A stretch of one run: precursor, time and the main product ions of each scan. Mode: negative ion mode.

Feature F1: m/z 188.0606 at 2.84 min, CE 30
m/z (Th);intensity
188.061;100
115.020;35
141.867;35
114.024;29
89.024;26
159.878;22
71.014;17
117.036;13
144.958;13
116.039;13
99.926;13
116.024;12
61.988;7
116.928;7
115.920;6
143.962;5
50.054;3

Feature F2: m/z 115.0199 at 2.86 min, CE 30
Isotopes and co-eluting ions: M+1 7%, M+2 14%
m/z (Th);intensity
115.020;100
71.014;13
102.084;12
79.098;11

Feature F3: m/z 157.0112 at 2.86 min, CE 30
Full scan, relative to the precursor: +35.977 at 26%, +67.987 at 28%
m/z (Th);intensity
89.024;100
100.926;12
99.926;7
116.995;6

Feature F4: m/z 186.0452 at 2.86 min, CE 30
m/z (Th);intensity
186.045;100
114.024;47
115.020;35
99.926;8
71.014;4
166.992;2
173.963;2
115.920;1

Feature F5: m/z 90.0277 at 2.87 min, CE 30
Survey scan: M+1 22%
m/z (Th);intensity
90.028;100
72.017;5
88.013;3

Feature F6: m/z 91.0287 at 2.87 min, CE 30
m/z (Th);intensity
91.029;100
64.587;14
59.585;13

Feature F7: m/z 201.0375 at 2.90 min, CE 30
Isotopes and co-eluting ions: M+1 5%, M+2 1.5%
m/z (Th);intensity
89.024;100

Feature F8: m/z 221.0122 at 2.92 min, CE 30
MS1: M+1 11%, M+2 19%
m/z (Th);intensity
221.012;100
148.990;81
154.992;31
200.997;7
154.141;6

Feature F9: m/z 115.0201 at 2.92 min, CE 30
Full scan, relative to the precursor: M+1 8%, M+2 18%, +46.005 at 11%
m/z (Th);intensity
115.020;100
71.013;16
83.142;16

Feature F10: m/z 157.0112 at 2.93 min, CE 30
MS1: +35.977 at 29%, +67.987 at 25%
m/z (Th);intensity
89.024;100
116.995;7
100.925;5
137.002;5
99.925;5

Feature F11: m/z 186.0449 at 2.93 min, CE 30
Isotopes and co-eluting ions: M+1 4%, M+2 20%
m/z (Th);intensity
186.045;100
114.023;45
115.020;34
99.926;9
173.962;5
71.014;5
139.872;2
51.989;2

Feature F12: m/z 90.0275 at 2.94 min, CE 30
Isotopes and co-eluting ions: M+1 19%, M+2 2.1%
m/z (Th);intensity
90.028;100
72.017;6

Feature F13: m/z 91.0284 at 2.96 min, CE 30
m/z (Th);intensity
91.029;100

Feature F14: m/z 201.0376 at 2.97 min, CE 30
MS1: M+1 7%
m/z (Th);intensity
89.024;100

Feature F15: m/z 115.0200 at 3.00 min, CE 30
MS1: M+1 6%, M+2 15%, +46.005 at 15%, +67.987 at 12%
m/z (Th);intensity
115.020;100
105.765;12
56.567;12
102.975;12
85.808;11
73.352;11

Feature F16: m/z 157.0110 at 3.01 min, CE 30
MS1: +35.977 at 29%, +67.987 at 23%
m/z (Th);intensity
89.025;100
100.926;5
116.995;5
112.075;4
99.926;4
91.126;3

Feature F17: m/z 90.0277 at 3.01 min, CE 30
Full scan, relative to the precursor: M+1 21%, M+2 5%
m/z (Th);intensity
90.028;100
56.949;5
54.167;5
83.755;5
54.594;5
60.599;5

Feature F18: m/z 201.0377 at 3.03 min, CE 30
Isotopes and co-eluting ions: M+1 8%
m/z (Th);intensity
89.024;100

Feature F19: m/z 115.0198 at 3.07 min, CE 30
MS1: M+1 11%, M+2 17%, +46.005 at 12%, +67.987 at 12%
m/z (Th);intensity
115.020;100
66.007;18
75.050;18

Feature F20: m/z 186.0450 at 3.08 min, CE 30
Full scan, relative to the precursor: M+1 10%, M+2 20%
m/z (Th);intensity
186.045;100
114.024;51
115.020;38
99.926;16
71.014;4
173.962;4
139.872;4
116.995;3
153.999;3

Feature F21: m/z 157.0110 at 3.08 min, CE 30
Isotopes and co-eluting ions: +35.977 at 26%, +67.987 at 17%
m/z (Th);intensity
89.025;100
100.926;7
136.600;3
116.995;3

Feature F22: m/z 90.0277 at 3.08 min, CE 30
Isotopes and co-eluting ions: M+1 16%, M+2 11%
m/z (Th);intensity
90.028;100
72.883;6
62.041;6

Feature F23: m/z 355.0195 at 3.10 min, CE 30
m/z (Th);intensity
89.024;100
308.412;6
86.902;5
174.224;5
71.564;4
51.791;4

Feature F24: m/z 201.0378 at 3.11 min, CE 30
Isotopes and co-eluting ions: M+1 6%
m/z (Th);intensity
89.024;100

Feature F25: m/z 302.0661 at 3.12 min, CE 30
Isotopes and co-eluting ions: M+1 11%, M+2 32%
m/z (Th);intensity
121.843;100
179.043;98
235.733;93

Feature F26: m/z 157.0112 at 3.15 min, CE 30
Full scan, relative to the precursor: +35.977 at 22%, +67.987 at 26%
m/z (Th);intensity
89.024;100

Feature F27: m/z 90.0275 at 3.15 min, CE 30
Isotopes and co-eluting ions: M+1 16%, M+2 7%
m/z (Th);intensity
90.028;100
72.402;10
86.141;10
82.096;10
70.231;10

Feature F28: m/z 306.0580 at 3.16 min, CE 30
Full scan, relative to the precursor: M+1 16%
m/z (Th);intensity
61.988;100
210.008;27
248.067;13
190.122;12
65.916;11

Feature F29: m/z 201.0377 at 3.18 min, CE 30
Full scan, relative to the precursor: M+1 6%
m/z (Th);intensity
89.024;100

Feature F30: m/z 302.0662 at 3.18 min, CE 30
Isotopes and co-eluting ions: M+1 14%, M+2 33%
m/z (Th);intensity
210.073;100
68.191;45
183.607;45
67.307;44

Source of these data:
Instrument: Thermo Q Exactive HF hybrid Orbitrap
Run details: run type: pooled QC; chromatography: HILIC; XBridge BEH Amide (100 x 2.1mm,2.5um); material: HEK cells
Dataset: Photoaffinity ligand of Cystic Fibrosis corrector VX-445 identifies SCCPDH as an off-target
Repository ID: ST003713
